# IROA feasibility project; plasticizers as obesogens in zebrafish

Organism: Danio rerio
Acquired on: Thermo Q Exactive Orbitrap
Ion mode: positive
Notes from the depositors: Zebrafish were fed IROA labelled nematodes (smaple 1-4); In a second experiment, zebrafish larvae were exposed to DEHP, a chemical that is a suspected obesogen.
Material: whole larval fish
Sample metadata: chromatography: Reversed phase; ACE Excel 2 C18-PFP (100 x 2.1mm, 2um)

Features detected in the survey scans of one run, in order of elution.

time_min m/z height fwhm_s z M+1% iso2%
15.44 217.159 4.4e4 3 - - -
15.45 352.320 4.1e4 4 1 23 -
15.45 221.153 1.8e5 3 1 13 -
15.46 88.076 1.4e5 5 - - -
15.46 350.325 5.9e4 4 1 31 -
15.46 228.232 5.0e4 5 1 16 -
15.47 84.058 4.9e4 4 - - -
15.49 279.158 1.1e5 5 1 19 -
15.49 85.076 8.2e4 2 - - -
15.49 429.261 6.4e4 4 1 29 -
15.50 251.047 8.5e4 3 1 17 -
15.50 407.278 6.6e4 3 1 34 -
15.51 87.056 4.2e4 2 - - -
15.52 84.058 4.4e4 1 - - -
15.53 88.076 1.4e5 2 - - -
15.54 85.076 9.7e4 1 - - -
15.54 433.989 4.4e4 4 - - -
15.54 459.244 4.3e4 56 - - -
15.56 84.058 4.8e4 5 - - -
15.57 286.309 5.1e4 6 - - -
15.58 119.086 4.4e4 3 - - -
15.58 311.255 4.1e4 3 - - -
15.59 135.080 8.6e4 3 - - -
15.60 88.076 1.4e5 5 - - -
15.61 371.315 5.7e4 6 - - -
15.62 311.294 1.1e5 3 1 25 -
15.65 85.076 8.1e4 1 - - -
15.65 90.526 9.1e4 6 - - -
15.67 88.076 1.3e5 4 - - -
15.68 223.063 1.6e5 3 - - -
15.68 519.140 1.3e5 3 1 52 35
15.68 85.076 1.2e5 1 - - -
15.68 537.148 1.0e5 2 1 45 32
15.68 84.058 5.2e4 4 - - -
15.68 167.055 4.2e4 2 - - -
15.68 582.209 4.1e4 2 1 48 31
15.68 559.132 2.4e5 2 1 51 38
15.68 331.190 9.5e4 3 1 25 -
15.68 297.081 4.1e4 3 1 29 -
15.69 190.071 6.0e4 3 - - -
15.70 924.270 5.3e4 16 - - -
15.71 88.076 1.4e5 6 - - -
15.72 71.060 5.1e4 79 - - -
15.72 925.270 4.8e4 29 - - -
15.72 71.085 7.8e4 1 - - -
15.72 85.101 4.1e4 1 - - -
15.73 84.057 7.1e4 3 - - -
15.73 122.071 5.8e4 31 - - -
15.74 85.101 5.8e4 1 - - -
15.74 71.085 1.6e5 1 - - -
15.74 84.057 6.9e4 1 - - -
15.74 235.205 6.2e4 3 - - -
15.74 83.080 5.1e4 6 - - -
15.74 926.272 4.2e4 16 - - -
15.75 256.299 1.9e5 7 1 17 -
15.75 187.126 7.9e4 493 - - -
15.75 245.295 8.5e4 7 - - -
15.75 241.891 5.8e4 6 - - -
15.75 85.076 7.4e4 1 - - -
15.75 135.066 4.9e4 20 - - -
15.75 83.039 4.5e4 2 - - -
15.76 71.085 1.8e5 3 - - -
15.76 109.522 1.2e5 321 - - -
15.76 97.076 8.2e4 373 - - -
15.76 74.096 7.3e4 260 - - -
15.76 243.188 7.2e4 5 - - -
15.76 389.266 4.7e4 4 - - -
15.76 81.521 4.3e4 1 - - -
15.76 85.101 6.5e4 5 - - -
15.76 83.041 5.1e4 10 - - -
15.77 304.298 1.4e5 4 - - -
15.77 356.351 6.0e4 9 - - -
15.77 219.175 8.4e4 3 - - -
15.79 145.122 1.5e5 84 - - -
15.79 393.199 7.7e4 44 - - -
15.79 340.358 7.3e4 14 - - -
15.79 399.411 6.5e4 65 - - -
15.79 84.058 6.4e4 2 - - -
15.79 90.526 1.3e5 9 - - -
15.79 85.076 6.6e4 1 - - -
15.80 756.557 4.7e4 2 1 61 -
15.80 81.520 4.0e4 3 - - -
15.80 71.085 1.4e5 2 1 6 -
15.80 924.269 4.9e4 12 - - -
15.80 90.977 1.3e5 184 - - -
15.81 325.308 4.6e4 13 - - -
15.81 109.101 4.7e4 3 - - -
15.81 926.273 4.1e4 12 - - -
15.82 80.948 1.0e5 102 - - -
15.82 313.272 5.8e4 4 - - -
15.82 646.538 5.7e4 2 1 38 -
15.82 127.112 2.4e5 4 1 11 -
15.82 422.290 1.4e5 3 1 33 -
15.82 405.262 1.1e5 3 1 30 -
15.82 427.243 1.0e5 3 1 31 -
15.82 331.285 7.5e4 4 1 22 -
15.82 270.277 5.7e4 2 - - -
15.83 90.526 1.0e5 3 - - -
15.83 71.085 1.0e5 3 - - -
15.83 84.057 7.1e4 3 - - -
15.83 279.158 4.0e4 3 - - -
15.84 88.076 1.3e5 3 - - -
15.84 85.101 4.7e4 1 - - -
15.85 88.076 1.2e5 1 - - -
15.86 81.521 4.1e4 5 - - -
15.87 90.526 9.5e4 9 - - -
15.87 84.057 6.3e4 1 - - -
15.87 83.080 5.2e4 8 - - -
15.89 411.211 4.7e4 50 - - -
15.90 84.057 5.6e4 2 - - -
15.90 393.201 4.9e4 4 - - -
15.91 437.231 1.7e5 103 - - -
15.91 84.058 6.2e4 3 - - -
15.93 433.992 4.7e4 2 - - -
15.95 242.378 5.4e4 3 - - -
15.95 85.076 9.5e4 1 - - -
15.96 756.549 5.3e4 90 - - -
15.96 84.057 5.0e4 1 - - -
15.98 80.948 9.3e4 9 - - -
15.99 84.058 4.4e4 2 - - -
16.01 85.076 1.1e5 1 - - -
16.01 81.045 9.2e4 4 - - -
16.02 88.076 1.4e5 13 - - -
16.04 433.993 4.4e4 2 - - -
16.05 332.279 2.7e5 3 1 22 -
16.05 85.076 1.2e5 1 - - -
16.05 259.190 4.4e4 3 - - -
16.07 85.076 1.2e5 1 - - -
16.08 313.273 1.7e5 4 1 21 -
16.09 256.263 2.0e5 4 1 19 -
16.09 90.526 8.9e4 8 - - -
16.09 255.231 8.8e4 4 - - -
16.09 434.466 4.6e4 2 - - -
16.10 84.058 5.2e4 61 - - -
16.11 389.266 8.1e4 3 1 25 -
16.12 85.076 9.2e4 2 - - -
16.12 88.076 1.3e5 2 - - -
16.13 433.981 4.2e4 2 - - -
16.14 88.076 1.5e5 2 - - -
16.15 127.111 2.5e5 4 1 10 -
16.15 427.243 4.4e4 3 1 31 -
16.15 85.076 1.4e5 1 - - -
16.15 99.055 9.5e4 4 - - -
16.15 422.291 5.6e4 3 1 25 -
16.16 90.526 8.0e4 4 - - -
16.17 282.279 1.5e5 3 1 21 -
16.20 88.076 1.3e5 5 - - -
16.21 90.526 8.4e4 28 - - -
16.26 90.977 1.3e5 26 - - -
16.27 433.981 4.0e4 3 - - -
16.27 452.240 2.6e5 104 - - -
16.27 85.076 1.0e5 1 - - -
16.30 85.076 1.8e5 1 - - -
16.33 88.076 1.4e5 6 - - -
16.35 85.076 1.3e5 2 - - -
16.36 780.554 1.5e5 57 - - -
16.39 463.361 7.4e4 21 - - -
16.39 445.334 2.0e5 23 - - -
16.41 446.339 5.9e4 23 - - -
16.43 85.076 8.8e4 2 - - -
16.44 781.557 7.3e4 59 - - -
16.45 462.360 2.5e5 23 - - -
16.46 453.242 8.3e4 95 - - -
16.48 99.055 1.2e5 20 - - -
16.49 85.076 1.1e5 1 - - -
16.49 95.060 7.0e4 44 - - -
16.49 94.065 5.8e4 140 - - -
16.50 179.070 5.3e4 4 1 8 -
16.53 85.076 1.0e5 1 - - -
16.56 88.076 1.5e5 13 - - -
16.57 369.350 2.7e5 103 - - -
16.57 716.524 6.3e4 22 - - -
16.61 88.076 1.5e5 1 - - -
16.62 742.535 5.1e4 17 1 45 -
16.63 167.033 8.4e4 6 - - -
16.63 279.158 2.0e5 6 1 20 -
16.63 436.340 1.0e5 6 - - -
16.63 422.327 6.9e4 6 1 30 -
16.63 94.065 6.4e4 2 - - -
16.63 803.544 4.9e4 5 - - -
16.63 113.132 4.5e4 6 - - -
16.65 429.240 6.7e4 6 - - -
16.65 415.271 5.6e4 6 - - -
16.65 71.086 6.8e4 7 - - -
16.66 190.050 4.2e4 6 - - -
16.70 633.148 2.1e5 3 1 64 44
16.70 371.100 1.8e5 3 1 33 20
16.70 223.063 1.4e5 3 - - -
16.70 445.120 1.0e5 4 1 41 27
16.70 402.357 4.5e4 6 - - -
16.78 90.526 7.4e4 5 - - -
16.81 370.355 7.9e4 105 - - -
16.82 226.179 4.3e4 3 - - -
16.83 228.195 4.5e4 4 - - -
16.83 90.526 7.6e4 10 - - -
16.84 216.922 1.2e5 29 - - -
16.85 141.102 5.1e4 29 - - -
16.85 165.113 2.5e5 72 - - -
16.85 194.118 6.3e4 30 - - -
16.86 88.076 2.1e5 23 - - -
16.86 104.107 1.4e5 25 - - -
16.86 81.045 9.0e4 16 - - -
16.86 82.945 4.7e4 70 - - -
16.87 81.520 4.1e4 4 - - -
16.88 72.081 7.6e4 19 - - -
16.89 146.980 2.3e5 35 - - -
16.89 94.065 9.5e4 22 - - -
16.89 721.572 5.6e4 24 - - -
16.90 699.593 7.6e4 19 - - -
16.90 131.533 4.4e4 66 - - -
16.90 111.066 1.4e5 24 - - -
16.90 158.964 4.7e4 29 - - -
16.90 139.097 4.2e4 18 - - -
16.91 330.204 9.2e4 36 - - -
16.91 71.060 7.3e4 71 - - -
16.91 80.948 1.4e5 59 - - -
16.91 122.547 1.1e5 23 - - -
16.92 782.564 2.4e5 19 1 54 -
16.92 225.135 4.7e4 31 - - -
16.93 289.177 4.5e4 30 - - -
16.94 90.976 2.0e5 44 - - -
16.94 119.090 5.4e4 334 - - -
16.95 102.074 2.5e5 40 - - -
16.95 156.042 1.7e5 31 - - -
16.95 122.096 4.3e4 19 - - -
16.97 107.967 8.8e4 133 - - -
16.97 130.061 4.8e4 65 - - -
16.98 724.523 1.2e5 9 1 52 -
16.98 248.169 1.4e5 80 - - -
16.99 226.951 1.2e5 29 - - -
16.99 74.096 8.5e4 75 - - -
16.99 90.526 7.2e4 3 - - -
16.99 133.076 6.2e4 19 1 12 -
17.00 353.218 6.5e4 24 - - -
17.00 206.140 6.2e4 28 - - -
17.00 177.113 6.3e4 65 - - -
17.02 112.087 2.6e5 1 - - -
17.02 128.082 1.6e5 2 - - -
17.02 151.098 1.2e5 3 - - -
17.02 86.060 7.3e4 2 - - -
17.02 142.098 5.8e4 19 - - -
17.02 129.066 5.4e4 21 - - -
17.02 117.066 2.4e5 2 - - -
17.02 165.078 1.4e5 3 - - -
17.02 127.086 7.3e4 3 - - -
17.02 76.039 4.5e4 2 - - -
17.02 138.102 1.9e5 4 1 6 -
17.02 97.052 1.7e5 2 - - -
17.02 154.098 1.5e5 3 - - -
17.02 150.103 8.6e4 3 - - -
17.02 139.074 7.9e4 3 - - -
17.02 150.090 7.2e4 2 - - -
17.02 169.085 6.5e4 1 - - -
17.02 114.078 4.6e4 3 - - -
17.02 164.082 4.2e4 2 - - -
17.03 160.074 3.3e5 3 - - -
17.03 73.052 2.9e5 4 - - -
17.03 84.044 2.7e5 1 - - -
17.03 162.090 1.4e5 2 - - -
17.03 177.077 1.3e5 4 - - -
17.03 114.068 1.2e5 2 - - -
17.03 100.052 1.1e5 4 - - -
17.03 146.071 8.9e4 4 - - -
17.03 188.092 6.5e4 4 - - -
17.03 181.108 6.3e4 3 - - -
17.03 187.098 5.5e4 3 - - -
17.03 80.050 2.7e5 4 - - -
17.03 135.066 1.3e5 18 - - -
17.03 116.037 4.1e4 2 - - -
17.03 72.068 5.7e4 3 - - -
17.03 94.040 5.4e4 12 - - -
17.04 152.082 2.5e5 6 - - -
17.04 200.093 2.2e5 6 - - -
17.04 147.067 1.5e5 6 - - -
17.04 119.060 1.0e5 26 - - -
17.04 214.109 5.1e4 3 - - -
17.04 141.079 5.1e4 3 - - -
17.04 84.044 3.1e5 4 - - -
17.04 122.047 2.5e5 5 - - -
17.04 100.063 2.4e5 4 - - -
17.04 178.084 1.4e5 4 - - -
17.04 112.050 1.2e5 5 - - -
17.04 183.064 6.0e4 4 - - -
17.04 174.151 4.6e4 1 - - -
17.04 136.050 2.8e5 4 - - -
17.04 161.094 1.9e5 3 - - -
17.04 106.040 1.0e5 5 - - -
17.04 194.116 1.0e5 5 - - -
17.04 106.048 8.2e4 4 - - -
17.05 109.063 3.3e5 5 1 8 -
17.05 199.085 1.8e5 4 - - -
17.05 166.085 1.9e5 5 - - -
17.05 215.116 2.4e5 5 - - -
17.05 109.040 2.0e5 5 - - -
17.05 225.098 9.7e4 5 - - -
17.06 123.114 5.7e4 3 - - -
17.06 179.154 4.2e4 2 - - -
17.06 159.066 2.7e5 5 - - -
17.06 191.092 2.3e5 5 - - -
17.06 115.050 1.4e5 6 - - -
17.06 111.051 5.2e4 4 - - -
17.06 198.107 8.9e4 4 - - -
17.06 137.058 7.7e4 5 - - -
17.06 137.094 7.0e4 5 - - -
17.06 90.055 4.3e4 4 - - -
17.07 173.082 1.6e5 6 - - -
17.07 175.086 2.0e5 4 - - -
17.07 141.066 6.4e4 4 - - -
17.07 99.028 5.8e4 3 - - -
17.07 139.069 7.5e4 5 - - -
17.08 120.068 1.2e5 4 - - -
17.08 207.119 6.3e4 4 - - -
17.08 85.059 1.7e5 6 - - -
17.08 127.063 6.1e4 2 - - -
17.08 148.074 2.4e5 6 - - -
17.08 168.089 1.3e5 5 - - -
17.08 85.053 7.7e4 4 - - -
17.09 166.061 2.2e5 4 - - -
17.09 104.037 1.9e5 5 - - -
17.09 154.092 1.6e5 9 - - -
17.09 134.061 1.5e5 6 - - -
17.09 150.097 9.9e4 8 - - -
17.09 97.040 1.7e5 9 - - -
17.09 135.119 6.4e4 1 - - -
17.09 161.134 5.9e4 1 - - -
17.09 113.060 4.9e4 3 - - -
17.09 109.065 2.8e5 5 - - -
17.09 180.089 1.6e5 6 - - -
17.09 248.113 9.2e4 4 - - -
17.09 191.112 6.9e4 5 - - -
17.10 82.042 2.1e5 6 - - -
17.10 123.043 1.8e5 5 - - -
17.10 107.054 1.1e5 1 - - -
17.10 107.032 8.0e4 3 - - -
17.11 107.090 7.4e4 4 - - -
17.11 174.152 4.3e4 2 - - -
17.11 81.064 1.6e5 2 - - -
17.12 181.099 4.7e4 6 - - -
17.12 125.034 8.3e4 8 - - -
17.12 107.030 6.5e4 2 - - -
17.12 179.028 4.3e4 2 - - -
17.12 150.066 2.0e5 8 - - -
17.12 177.102 1.4e5 9 - - -
17.13 166.108 1.1e5 7 - - -
17.13 99.044 4.1e4 1 - - -
17.13 189.109 5.5e4 1 - - -
17.14 161.138 1.2e5 2 - - -
17.14 81.065 1.1e5 1 - - -
17.15 99.051 1.3e5 4 - - -
17.15 178.108 6.6e4 4 - - -
17.16 135.121 2.0e5 2 - - -
17.16 207.088 1.2e5 8 - - -
17.16 121.053 1.0e5 9 - - -
17.16 176.165 5.7e4 5 - - -
17.16 95.024 4.5e4 5 - - -
17.17 176.042 5.8e4 2 - - -
17.17 120.020 4.1e4 2 - - -
17.17 135.037 2.3e5 6 - - -
17.17 149.032 1.4e5 2 - - -
17.17 80.033 1.0e5 7 - - -
17.17 151.088 8.6e4 9 - - -
17.18 91.029 3.1e5 9 - - -
17.18 149.036 1.3e5 3 - - -
17.18 95.050 1.2e5 7 - - -
17.18 137.086 8.7e4 11 - - -
17.18 81.026 6.8e4 3 - - -
17.19 81.065 6.1e4 4 - - -
17.19 120.090 4.4e4 6 - - -
17.19 153.077 4.9e4 1 - - -
17.20 163.089 9.7e4 8 - - -
17.20 120.022 4.2e4 3 - - -
17.20 161.138 1.4e5 4 - - -
17.20 175.098 1.2e5 6 - - -
17.20 96.055 5.3e4 1 - - -
17.21 124.076 2.0e5 11 - - -
17.21 97.064 5.6e4 4 - - -
17.23 135.038 1.8e5 5 - - -
17.25 135.119 1.5e5 9 - - -
17.25 149.128 6.1e4 4 - - -
17.26 84.068 2.2e5 12 - - -
17.28 149.036 4.5e4 1 - - -
17.28 86.024 9.7e4 3 - - -
17.29 123.044 5.5e4 1 - - -
17.29 94.029 4.5e4 1 - - -
17.30 149.072 6.0e4 8 - - -
17.31 86.023 1.5e5 2 - - -
17.34 85.035 5.8e4 9 - - -
17.36 86.037 6.6e4 8 - - -
17.37 135.123 6.6e4 4 - - -
17.37 86.024 2.7e5 4 - - -
17.37 84.064 8.5e4 6 - - -
17.37 85.018 5.5e4 3 - - -
17.46 70.029 7.1e4 13 - - -
